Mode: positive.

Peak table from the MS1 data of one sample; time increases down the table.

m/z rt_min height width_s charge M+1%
141.969 9.51 8.1e1 7 - -
449.278 9.51 5.4e1 16 - -
127.976 9.51 9.1e0 7 - -
145.951 9.53 1.7e1 3 - -
111.520 9.54 2.5e1 3 - -
131.971 9.54 7.5e0 5 - -
128.956 9.55 7.1e1 38 - -
115.962 9.55 2.7e1 4 - -
101.072 9.55 9.0e0 6 - -
467.286 9.56 7.2e1 19 - -
126.970 9.57 1.1e1 4 - -
149.966 9.57 7.8e0 3 - -
184.990 9.59 2.7e1 4 - -
112.963 9.59 2.6e1 16 - -
143.960 9.59 1.9e1 3 - -
114.079 9.61 5.6e0 4 - -
186.963 9.62 6.6e1 11 - -
153.985 9.62 1.5e1 6 - -
156.994 9.62 8.3e0 3 - -
139.032 9.63 8.1e0 3 - -
102.100 9.63 5.1e0 4 - -
171.995 9.65 2.0e1 9 - -
113.019 9.65 1.8e1 5 - -
139.990 9.66 3.6e1 3 - -
485.305 9.66 3.1e1 6 - -
169.981 9.66 2.2e1 5 - -
242.893 9.66 9.1e0 4 - -
111.519 9.68 2.4e1 3 - -
158.009 9.70 7.1e0 4 - -
110.521 9.71 9.1e0 3 - -
137.994 9.72 1.0e1 3 - -
141.966 9.73 7.8e1 12 - -
115.968 9.74 2.6e1 5 - -
139.028 9.74 1.2e1 8 - -
101.973 9.74 4.1e0 4 - -
129.043 9.75 6.1e0 5 - -
186.964 9.76 6.8e1 4 - -
187.963 9.76 6.1e0 5 - -
172.981 9.77 1.2e1 5 - -
137.981 9.77 9.0e0 4 - -
131.981 9.77 8.1e0 7 - -
102.096 9.77 8.1e0 5 - -
350.239 9.77 3.0e0 6 - -
145.933 9.78 1.1e1 3 - -
102.124 9.78 3.0e0 5 - -
176.974 9.79 9.1e0 4 - -
125.964 9.80 3.6e0 4 - -
143.964 9.82 2.2e1 3 - -
169.986 9.83 2.1e1 8 - -
165.986 9.83 9.1e0 8 - -
112.530 9.84 1.7e1 3 - -
111.524 9.85 2.7e1 15 - -
114.076 9.85 1.1e1 5 - -
111.983 9.86 3.0e1 11 - -
117.963 9.86 1.7e1 8 - -
139.989 9.87 3.5e1 10 - -
141.964 9.88 7.7e1 8 - -
100.509 9.88 3.3e1 24 - -
158.013 9.88 7.2e0 6 - -
101.511 9.89 8.0e0 3 - -
143.967 9.89 2.3e1 5 - -
339.292 9.90 8.1e0 3 - -
153.987 9.91 7.8e0 4 - -
130.972 9.92 6.4e1 5 - -
112.964 9.92 2.0e1 4 - -
159.972 9.92 1.8e1 7 - -
245.889 9.92 7.1e0 6 - -
115.970 9.93 2.7e1 6 - -
145.940 9.93 2.1e1 3 - -
140.998 9.93 1.8e1 5 - -
147.982 9.93 5.1e0 7 - -
126.963 9.94 1.0e1 5 - -
186.963 9.94 5.9e1 4 - -
170.973 9.94 4.1e0 5 - -
102.123 9.94 3.0e0 5 - -
258.899 9.96 2.6e1 5 - -
184.987 9.96 2.4e1 7 - -
445.288 9.96 1.5e1 3 - -
182.980 9.99 2.4e1 11 - -
112.018 10.00 9.0e1 34 - -
468.300 10.00 8.1e0 5 - -
144.996 10.00 6.9e0 3 - -
113.968 10.00 8.5e1 112 - -
130.973 10.01 5.9e1 3 - -
100.012 10.01 1.1e1 5 - -
102.088 10.01 6.1e0 6 - -
143.963 10.02 2.0e1 4 - -
153.989 10.02 1.1e1 5 - -
129.955 10.04 9.1e0 4 - -
141.966 10.05 7.8e1 8 - -
186.963 10.05 5.4e1 3 - -
115.971 10.06 2.1e1 3 - -
111.519 10.07 3.2e1 4 - -
110.021 10.08 5.3e1 11 - -
110.523 10.08 6.1e0 6 - -
130.971 10.09 6.1e1 7 - -
346.298 10.10 3.3e1 4 - -
539.230 10.10 7.1e0 5 - -
146.983 10.10 3.6e0 5 - -
112.975 10.11 1.9e1 6 - -
